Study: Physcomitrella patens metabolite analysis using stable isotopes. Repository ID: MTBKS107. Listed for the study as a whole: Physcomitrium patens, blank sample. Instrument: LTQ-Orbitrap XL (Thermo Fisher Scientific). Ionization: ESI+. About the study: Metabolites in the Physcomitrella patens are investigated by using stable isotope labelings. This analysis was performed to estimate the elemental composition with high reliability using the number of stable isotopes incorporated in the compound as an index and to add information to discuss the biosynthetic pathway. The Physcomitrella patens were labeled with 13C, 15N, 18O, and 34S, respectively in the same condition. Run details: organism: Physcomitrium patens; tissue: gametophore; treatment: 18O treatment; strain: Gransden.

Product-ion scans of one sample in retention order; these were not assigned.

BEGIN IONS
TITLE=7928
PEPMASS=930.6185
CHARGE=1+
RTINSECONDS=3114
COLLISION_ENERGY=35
309.2639 24
337.3393 69
571.5181 258
589.4596 999
733.4086 60
END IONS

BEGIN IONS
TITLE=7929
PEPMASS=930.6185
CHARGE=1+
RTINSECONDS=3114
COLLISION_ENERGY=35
309.1836 99
310.2667 56
311.7326 40
331.2409 44
335.1658 54
337.3081 120
403.3685 51
433.1161 51
478.4961 40
492.4666 48
513.5360 59
558.3741 69
565.4783 44
571.6741 364
572.5157 190
589.3696 895
590.5543 999
617.7211 37
620.7455 103
673.4936 37
733.3907 66
734.3920 95
737.4835 78
750.1571 133
769.0236 46
785.4788 36
790.0021 44
830.7516 37
835.1376 125
858.1098 46
871.6503 73
881.4636 52
885.7250 75
894.2847 72
912.0406 123
913.7783 78
END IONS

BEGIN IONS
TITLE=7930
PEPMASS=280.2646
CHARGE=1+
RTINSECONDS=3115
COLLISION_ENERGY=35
121.1595 24
142.1696 21
151.1186 24
156.1775 26
165.1998 33
179.2272 31
184.1915 37
245.2136 506
263.2107 999
265.1478 159
END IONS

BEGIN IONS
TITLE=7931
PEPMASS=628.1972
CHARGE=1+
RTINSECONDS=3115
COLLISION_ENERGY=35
191.1277 44
207.1578 158
208.9808 41
223.1142 336
225.0835 27
267.1515 72
281.1353 39
297.0495 51
340.9824 32
355.1389 472
370.9821 999
374.2428 41
375.3292 70
415.4063 34
428.9915 65
444.9291 392
461.3284 36
534.6404 24
535.2877 36
546.6561 31
552.6729 24
553.3357 25
576.4583 33
592.1269 79
592.7381 338
609.3365 268
610.3339 190
611.3135 21
END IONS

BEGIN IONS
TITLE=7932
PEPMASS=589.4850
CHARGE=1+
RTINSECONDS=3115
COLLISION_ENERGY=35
261.3019 23
311.2987 29
335.4173 30
337.3779 29
339.3464 31
399.4534 29
417.2933 23
459.4017 22
463.4739 26
473.5554 21
477.4688 88
479.4138 55
491.4840 116
497.5624 300
505.4470 73
515.5323 142
519.4124 28
533.5297 25
553.3598 60
571.4830 999
END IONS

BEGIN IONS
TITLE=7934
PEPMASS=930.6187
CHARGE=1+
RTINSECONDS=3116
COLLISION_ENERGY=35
309.3493 27
337.3201 56
571.4612 235
589.4138 999
733.2910 75
END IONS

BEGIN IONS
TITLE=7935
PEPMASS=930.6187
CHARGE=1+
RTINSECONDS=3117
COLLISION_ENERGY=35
309.3654 57
315.3854 69
337.1109 109
377.3046 97
459.5288 37
495.7034 39
508.4813 37
571.4043 403
572.5418 432
588.9169 510
589.5352 999
590.6523 882
600.7081 51
601.9483 79
620.6019 61
641.3936 61
656.3111 44
659.4077 66
673.5414 57
676.2120 56
691.6301 55
693.7838 42
715.6937 49
731.5235 42
733.5688 209
734.4988 64
746.4882 39
751.0107 96
769.3247 60
838.8743 36
843.4879 42
870.8953 68
895.4119 96
900.1081 102
913.0419 120
914.0433 77
END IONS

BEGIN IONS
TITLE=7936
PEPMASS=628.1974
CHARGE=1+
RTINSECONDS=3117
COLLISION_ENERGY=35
191.0550 37
207.1645 159
209.0081 21
223.1393 213
224.9520 23
267.0378 57
281.1031 50
297.0684 28
355.1509 426
371.0250 999
374.2155 55
375.2474 84
393.1590 20
415.2497 23
429.1308 50
445.0134 309
535.1779 62
564.4151 22
592.1776 233
592.8049 184
607.8041 23
609.2508 228
610.2158 307
611.3227 48
END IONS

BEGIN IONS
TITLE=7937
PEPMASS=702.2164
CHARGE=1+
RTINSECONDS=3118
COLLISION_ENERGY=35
207.1056 97
223.1405 117
249.0813 26
251.0260 49
265.1791 44
267.0858 156
281.0901 198
297.1154 175
309.1383 21
314.1650 27
314.9651 30
325.2167 22
339.2238 22
341.1611 252
355.0745 384
371.0671 412
429.0190 990
444.9790 999
462.9835 31
503.4386 83
518.7623 79
638.3402 36
649.9042 22
650.8019 38
666.0283 347
666.6987 495
682.6512 22
683.3116 70
683.9485 142
685.1497 176
END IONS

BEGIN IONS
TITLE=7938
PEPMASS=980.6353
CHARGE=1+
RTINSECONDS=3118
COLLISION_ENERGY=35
327.1445 100
347.1804 190
362.9460 122
371.1689 66
374.0212 139
497.3330 87
527.3076 146
574.9738 176
584.6989 80
603.8342 257
621.7355 205
634.3513 78
635.0395 66
639.5342 999
641.8148 213
649.4800 209
651.6819 91
673.7230 166
692.5388 228
729.2204 68
762.4978 192
780.6128 69
783.5663 517
789.0202 293
794.7175 158
800.7392 153
848.9642 114
881.0438 242
920.8529 173
923.6401 343
924.3113 144
933.9360 224
935.2835 90
961.0104 66
962.3633 308
963.0503 98
END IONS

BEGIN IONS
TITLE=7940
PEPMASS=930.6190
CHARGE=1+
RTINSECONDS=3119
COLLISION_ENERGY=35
309.3419 25
337.3037 60
571.5115 249
589.4564 999
733.4241 61
END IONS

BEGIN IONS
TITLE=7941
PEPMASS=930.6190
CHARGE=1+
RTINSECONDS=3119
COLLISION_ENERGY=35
269.2735 50
270.6967 39
309.0536 59
311.1620 60
312.7280 22
327.1918 38
406.4922 43
463.6601 40
483.2673 40
554.6167 22
571.6683 135
572.4273 39
575.2939 22
581.4761 28
589.6257 999
590.5711 556
702.3704 26
713.4448 21
714.4543 113
734.0660 98
769.1429 44
803.8571 25
811.8281 26
830.8639 23
837.6282 21
852.9998 35
870.9191 95
871.5661 44
894.2499 33
895.5739 22
898.6887 28
903.3291 34
913.0817 57
913.9708 64
916.2177 23
END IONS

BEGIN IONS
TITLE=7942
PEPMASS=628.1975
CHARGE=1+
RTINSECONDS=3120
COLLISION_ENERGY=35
190.9382 66
207.0557 241
209.1533 20
223.1107 307
225.2080 24
267.1089 125
281.1989 48
284.9717 22
297.0206 40
355.0799 431
371.0385 999
374.2026 62
375.3401 79
376.4299 30
391.7183 36
393.1448 29
415.3860 33
429.1059 91
444.9369 448
534.3855 35
535.3226 96
546.5709 30
547.6720 24
553.6075 32
563.8895 37
582.4744 26
591.5574 56
592.6645 419
607.4150 48
608.8953 81
609.6934 361
610.6965 137
END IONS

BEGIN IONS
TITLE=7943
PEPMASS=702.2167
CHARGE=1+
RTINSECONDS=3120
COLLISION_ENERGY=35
207.1286 88
223.0735 115
249.0292 29
251.0555 41
265.0878 40
267.1269 134
281.0280 164
285.0471 29
296.9968 168
325.1576 26
341.1356 163
355.0566 251
371.0456 436
429.0236 999
444.9726 959
462.3413 36
503.2715 45
518.7511 100
650.3911 59
665.4385 64
666.1098 222
666.7947 378
682.9111 34
683.7391 79
684.3654 94
685.3132 142
END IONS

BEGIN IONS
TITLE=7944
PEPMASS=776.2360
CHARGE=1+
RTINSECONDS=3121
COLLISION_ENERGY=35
223.2343 59
248.8561 59
251.0719 99
267.0297 133
281.1961 935
297.2169 99
298.3630 37
299.0966 58
341.1006 245
355.1913 291
371.0563 492
388.4413 67
415.2041 50
429.1121 511
440.4868 38
444.9464 402
493.6569 88
494.7206 343
495.4056 939
496.3711 149
502.8553 999
518.8340 140
521.3389 817
522.4863 200
523.4597 57
582.4983 38
594.5631 143
595.5383 161
596.4001 133
695.3973 65
739.1387 94
740.0026 371
740.7770 436
757.4389 217
758.3051 90
759.3619 107
END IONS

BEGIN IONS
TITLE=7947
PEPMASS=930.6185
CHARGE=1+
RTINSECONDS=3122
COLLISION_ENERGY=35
274.9402 106
309.1572 196
310.9631 306
327.3572 116
328.1700 107
359.8099 90
389.0379 146
431.1967 73
458.3686 93
465.8832 105
491.8412 144
492.4533 135
498.4612 147
554.7153 253
571.5061 668
572.5897 436
577.2958 113
589.4767 999
590.4842 971
633.1194 151
653.3408 182
721.3285 328
725.4283 156
733.4406 387
748.8972 73
750.3396 213
752.1265 225
776.8602 85
800.3989 74
828.4557 96
839.4952 149
841.8939 120
842.7823 91
870.9072 99
912.2808 150
913.3321 265
END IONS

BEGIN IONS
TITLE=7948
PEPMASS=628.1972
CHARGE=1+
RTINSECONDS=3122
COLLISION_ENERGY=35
191.1157 66
207.1027 164
223.1298 332
240.8040 36
267.0505 64
281.1558 24
296.7380 40
341.1752 24
355.1214 384
371.0368 999
374.3201 51
375.3102 49
376.2480 22
388.6890 52
392.0984 21
429.0268 39
444.9523 378
535.3690 61
547.2238 21
553.4785 43
591.7655 49
592.4092 237
593.0875 136
607.1943 26
608.7291 49
609.5051 248
610.3961 125
611.3632 41
END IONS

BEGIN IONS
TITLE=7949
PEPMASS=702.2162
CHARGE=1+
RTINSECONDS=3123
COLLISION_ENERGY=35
207.1875 72
223.0706 109
249.1205 26
251.0948 27
265.0752 30
267.1399 170
281.1584 167
297.0382 113
325.0336 29
341.0260 190
355.0504 261
371.0150 520
428.9521 999
444.8848 772
463.1198 20
503.0468 30
518.8817 63
638.3685 20
641.4036 24
649.8570 20
650.4830 58
655.5834 21
665.3748 46
666.4942 584
683.0984 109
684.0726 105
685.2913 134
END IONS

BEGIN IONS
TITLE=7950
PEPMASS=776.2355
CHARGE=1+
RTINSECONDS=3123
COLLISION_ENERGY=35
249.1347 38
250.9485 27
267.0709 136
281.0240 419
296.9278 54
298.7810 40
341.2114 136
355.0876 145
371.0245 449
429.0256 443
444.8947 227
454.8118 50
493.4718 139
494.3737 344
495.3927 999
496.2824 240
501.5679 22
502.9193 533
518.9404 72
521.3224 680
522.3881 344
523.3612 256
524.3683 117
547.5861 69
576.5746 23
577.9280 27
592.4026 25
594.3865 77
595.5671 173
596.3940 130
687.5400 22
740.0092 418
740.6317 324
757.5397 138
758.4514 62
759.5028 67
END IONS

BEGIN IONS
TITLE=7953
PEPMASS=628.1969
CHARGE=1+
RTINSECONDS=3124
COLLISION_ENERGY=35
191.1012 45
207.0275 159
209.1550 35
223.0702 302
240.7855 55
267.0513 75
281.1743 32
296.9768 40
339.2929 21
355.0788 469
357.1140 27
371.0279 999
373.7504 26
374.6957 70
375.3986 44
391.9629 22
393.0758 31
428.9408 52
444.4531 40
445.0563 294
461.2164 22
535.3629 61
546.5053 26
547.2401 41
563.8330 22
578.2329 26
591.4352 22
592.6425 427
597.1966 30
608.8850 47
609.6077 322
610.5076 181
611.2473 43
END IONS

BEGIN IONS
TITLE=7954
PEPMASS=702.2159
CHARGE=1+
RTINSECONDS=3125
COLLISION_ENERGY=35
207.1403 94
222.9878 106
249.0654 33
251.0997 23
264.8351 26
267.2216 104
281.1663 151
296.9615 115
314.0050 23
314.6949 59
325.2572 27
340.9646 211
355.0833 317
371.0349 431
429.0369 999
444.9457 875
462.6669 27
503.2499 58
518.7620 90
650.1347 67
650.8117 23
665.9644 186
666.7186 516
682.9544 44
683.6638 92
684.7086 88
685.4529 110
END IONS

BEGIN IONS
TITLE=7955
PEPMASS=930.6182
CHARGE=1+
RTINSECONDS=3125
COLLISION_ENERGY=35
310.3858 32
338.3890 107
340.0815 28
344.1309 27
361.6929 25
409.1279 47
430.9971 81
432.9860 34
485.2911 38
487.3474 27
497.8922 29
554.5753 44
571.3554 200
572.6368 185
583.9095 51
589.5268 999
590.4991 506
592.0219 51
680.9144 46
688.5485 50
715.9777 56
734.6244 66
743.9525 43
751.6891 58
770.0641 30
780.7000 25
801.4457 59
811.5280 26
868.7358 35
881.3679 67
885.1369 25
886.6680 41
894.2618 33
895.5162 104
912.8515 73
913.5963 116
END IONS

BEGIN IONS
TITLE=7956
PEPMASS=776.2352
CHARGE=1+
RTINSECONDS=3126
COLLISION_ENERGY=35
265.1130 35
267.1476 46
281.1169 249
297.0037 67
309.2159 24
341.1437 72
355.1573 65
371.0511 130
415.0627 36
428.9747 191
445.0677 155
493.2592 108
494.4349 435
495.3776 999
496.3234 305
502.8719 407
518.6127 44
520.8151 52
521.4565 508
522.4343 400
523.4001 334
524.4272 87
576.7318 28
577.6241 34
578.6922 38
592.5368 35
594.4663 135
595.5342 153
596.5530 135
724.2835 25
729.2863 27
740.0283 242
740.7993 274
757.5700 107
758.6898 82
759.5490 43
END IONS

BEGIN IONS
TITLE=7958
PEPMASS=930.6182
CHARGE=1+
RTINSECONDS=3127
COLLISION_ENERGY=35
309.3704 22
337.4044 69
571.4473 273
589.4546 999
733.3202 71
893.4788 34
END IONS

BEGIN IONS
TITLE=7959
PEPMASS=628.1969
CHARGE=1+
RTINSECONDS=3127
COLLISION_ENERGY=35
191.0923 44
207.0550 240
223.1062 267
247.7677 25
267.0689 98
281.1627 48
296.8477 35
355.1130 427
370.9437 999
374.2914 58
375.1450 94
383.1727 23
388.7217 21
390.2864 26
393.3102 25
396.4199 25
428.8428 50
444.9710 453
481.4654 47
535.0825 73
546.5106 58
547.4922 39
564.5052 32
576.7137 21
591.8770 61
592.6719 416
595.5253 23
597.3420 20
607.5517 37
609.4031 301
610.4449 196
611.3306 38
END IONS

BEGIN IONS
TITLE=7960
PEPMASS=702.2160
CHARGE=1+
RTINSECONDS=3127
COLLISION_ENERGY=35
207.1739 115
222.9953 157
249.1565 34
251.0759 21
265.1672 35
267.1689 149
281.1573 186
296.9763 157
314.3268 53
325.1832 27
341.1043 220
355.0824 414
370.9376 611
428.9815 999
444.9305 951
503.1708 57
518.8806 65
543.6757 22
650.6911 51
665.4044 87
666.4894 761
667.2927 23
682.5470 44
683.5593 230
684.4406 73
685.3069 205
END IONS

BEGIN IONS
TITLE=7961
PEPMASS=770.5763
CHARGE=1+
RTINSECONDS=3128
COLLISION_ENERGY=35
248.3076 62
337.3721 156
441.3428 57
455.4307 71
474.3973 62
488.7210 57
505.2684 121
510.2950 63
516.7517 85
534.3019 50
541.9599 69
563.5700 51
572.8178 161
573.5788 443
575.7827 64
589.4940 73
590.6674 460
591.4601 999
607.2500 109
614.6819 58
628.4208 85
651.5868 51
664.4095 61
689.2469 51
692.7253 50
704.0168 58
713.3941 58
721.2360 88
724.0515 62
725.0538 97
734.4676 98
735.3792 208
738.3464 130
752.2814 317
753.1691 364
754.1952 49
END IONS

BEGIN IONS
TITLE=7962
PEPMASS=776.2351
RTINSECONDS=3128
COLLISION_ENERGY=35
267.0505 22
281.1031 125
297.1406 36
340.9099 57
355.2321 27
371.0469 74
428.9702 57
445.1847 45
493.3932 170
494.3014 392
495.2843 999
496.4355 294
502.7968 99
518.9048 40
521.4505 311
522.3580 227
523.4136 165
524.4827 99
576.5604 26
578.6231 30
593.6265 44
594.5930 34
595.4401 74
596.5582 96
739.7913 75
740.5186 112
757.5942 49
758.4864 20
759.5948 43
END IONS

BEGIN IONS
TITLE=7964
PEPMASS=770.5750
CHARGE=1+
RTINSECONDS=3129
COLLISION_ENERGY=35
309.3237 43
310.3538 29
311.3386 69
337.3092 173
338.3187 76
339.3332 37
571.4703 82
572.6190 250
573.6232 368
589.4376 494
590.5204 999
591.4645 838
734.3524 56
735.3671 69
752.2098 24
753.1039 28
END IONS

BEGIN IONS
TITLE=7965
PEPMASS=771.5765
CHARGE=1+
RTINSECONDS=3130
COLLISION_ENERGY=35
287.3215 61
309.0888 84
312.7122 51
317.3023 63
337.2303 129
338.2001 146
339.3400 82
377.3818 62
412.6522 98
418.1681 59
438.2786 100
452.5120 62
480.3620 82
494.3467 105
529.1044 81
533.4406 81
544.9330 104
548.1835 48
553.6431 66
564.1140 56
572.3568 139
573.4276 199
574.5222 405
589.5507 81
591.6064 851
592.5837 999
595.5368 131
602.0443 72
646.5704 74
682.6536 106
712.7299 166
713.7531 49
726.1503 58
736.3395 67
739.4738 72
753.8214 408
END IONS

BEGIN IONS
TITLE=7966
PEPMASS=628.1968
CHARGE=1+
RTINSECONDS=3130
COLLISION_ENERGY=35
191.0777 65
207.1474 181
223.1238 369
225.0867 21
240.9017 31
267.0126 84
281.1606 63
297.2421 28
355.1093 420
370.9495 999
373.1330 39
374.3406 39
375.3239 84
393.0070 32
415.2221 43
416.0331 23
429.0414 31
444.9728 485
481.4553 27
534.5326 23
535.4471 38
547.4036 23
553.3538 30
564.1238 35
575.8663 20
578.3802 24
592.5322 453
599.5635 22
607.3594 20
609.3665 253
610.3110 185
611.2789 55
END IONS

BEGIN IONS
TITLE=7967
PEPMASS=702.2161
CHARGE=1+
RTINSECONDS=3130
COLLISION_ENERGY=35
207.1871 99
223.1642 143
250.9527 36
265.0934 29
267.0371 84
281.0613 239
296.9981 128
298.6784 21
313.9900 35
325.1341 23
341.0674 209
355.1416 387
370.9646 474
429.0424 999
444.9995 880
503.0728 33
504.4576 22
518.9003 88
641.1567 22
650.0344 29
650.8152 27
655.1656 22
656.3534 21
665.2285 40
665.8795 140
666.6289 591
683.3284 167
684.3577 116
685.3638 150
END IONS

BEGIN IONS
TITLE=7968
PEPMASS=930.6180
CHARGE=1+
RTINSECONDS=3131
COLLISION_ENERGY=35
309.3733 29
311.3105 20
337.0502 55
372.9376 44
432.5139 23
446.0984 21
497.3577 21
529.4153 34
571.6161 290
589.4835 999
653.2734 24
685.7787 38
697.0975 27
732.8664 41
733.5289 43
894.0793 27
894.9804 38
911.0419 35
912.0652 57
912.7991 45
END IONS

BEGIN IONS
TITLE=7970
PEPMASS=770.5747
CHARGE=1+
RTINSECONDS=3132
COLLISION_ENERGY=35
309.2395 57
310.2723 44
311.3811 66
337.3354 192
338.3798 80
339.3543 37
571.6349 138
572.6326 247
573.5279 403
588.8380 72
589.6318 660
590.5635 996
591.4581 999
734.4985 69
735.4966 68
751.2186 24
752.3156 29
END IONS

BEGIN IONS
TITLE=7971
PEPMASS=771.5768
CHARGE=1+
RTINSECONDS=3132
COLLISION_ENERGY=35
267.0944 28
319.0033 48
338.3241 47
366.2880 55
395.3153 25
401.0068 24
422.6599 51
425.4006 28
438.5106 35
463.2247 24
465.6638 66
472.3335 57
475.4470 54
483.5121 30
487.4508 33
493.6634 27
494.5303 26
496.3972 35
499.6785 66
533.5367 64
571.6521 24
573.5450 82
574.5186 322
590.3223 83
591.6855 475
592.4838 999
597.7980 63
605.3633 45
654.6137 25
667.4570 25
677.6882 43
695.6940 61
697.7556 43
736.3736 115
753.5320 101
754.6060 29
END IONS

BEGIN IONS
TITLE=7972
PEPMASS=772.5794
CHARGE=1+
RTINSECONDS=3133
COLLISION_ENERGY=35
270.0245 27
298.9715 39
309.3319 59
311.3545 48
313.3131 157
329.2446 30
355.1100 46
425.2178 107
453.5273 63
493.3739 999
496.4984 30
501.3816 31
521.2791 565
546.8466 30
547.5019 36
556.2267 29
571.4801 53
573.3248 140
574.6434 164
575.4665 139
586.0464 50
589.5152 57
590.5010 36
591.5731 156
592.3848 388
593.0000 27
593.6169 434
602.4536 38
652.4351 53
714.4225 71
718.6412 44
723.5308 28
737.2842 63
745.7270 28
754.6057 157
755.3549 80
END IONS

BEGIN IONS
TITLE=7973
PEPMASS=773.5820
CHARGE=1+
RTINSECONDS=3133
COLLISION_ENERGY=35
309.1894 22
339.3926 37
481.7225 20
493.2778 999
494.4017 374
519.1488 75
521.4080 478
522.4399 284
573.7065 31
574.8088 28
575.6374 48
576.6823 31
578.4774 35
587.4497 24
592.2982 43
593.4875 118
594.5236 220
596.3162 20
738.5138 30
755.2287 27
757.2510 90
END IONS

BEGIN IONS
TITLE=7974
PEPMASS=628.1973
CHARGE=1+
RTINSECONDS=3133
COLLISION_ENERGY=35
191.1299 57
207.1976 139
223.1554 361
267.0765 87
281.0603 63
297.1669 41
341.3108 27
355.0968 459
371.0558 999
374.1687 31
375.2549 76
388.4684 25
392.2189 21
393.1346 32
415.4534 52
418.4267 22
429.1055 65
444.9882 317
535.3024 34
547.4798 64
564.3962 27
581.7380 45
592.4719 349
608.4263 43
609.3377 236
610.1812 187
611.0637 50
END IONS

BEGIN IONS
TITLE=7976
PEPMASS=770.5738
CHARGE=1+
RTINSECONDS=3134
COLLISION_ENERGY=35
309.2552 46
310.3316 40
311.3397 51
337.3104 166
338.3331 76
339.3469 28
571.6144 124
572.5621 203
573.5080 318
589.4841 553
590.4388 999
591.5276 933
733.8464 46
734.5657 40
735.3834 53
752.4974 24
END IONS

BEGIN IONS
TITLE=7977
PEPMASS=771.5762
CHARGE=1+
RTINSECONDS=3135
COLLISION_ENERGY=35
234.0508 53
319.1162 45
326.9615 51
349.0703 23
374.9832 25
399.6893 64
443.0258 42
465.9440 22
471.4396 27
479.4167 24
490.4297 28
497.4583 30
517.3471 23
552.6284 24
559.4935 50
573.6320 106
574.4966 181
581.3177 23
589.3547 58
589.9556 47
590.9114 273
591.6840 280
592.4395 999
600.4833 26
601.1771 50
626.2900 25
654.5765 41
688.6462 48
690.0412 24
690.7315 29
718.6254 39
736.1920 107
736.8787 24
753.4321 141
754.5270 83
756.3911 30
END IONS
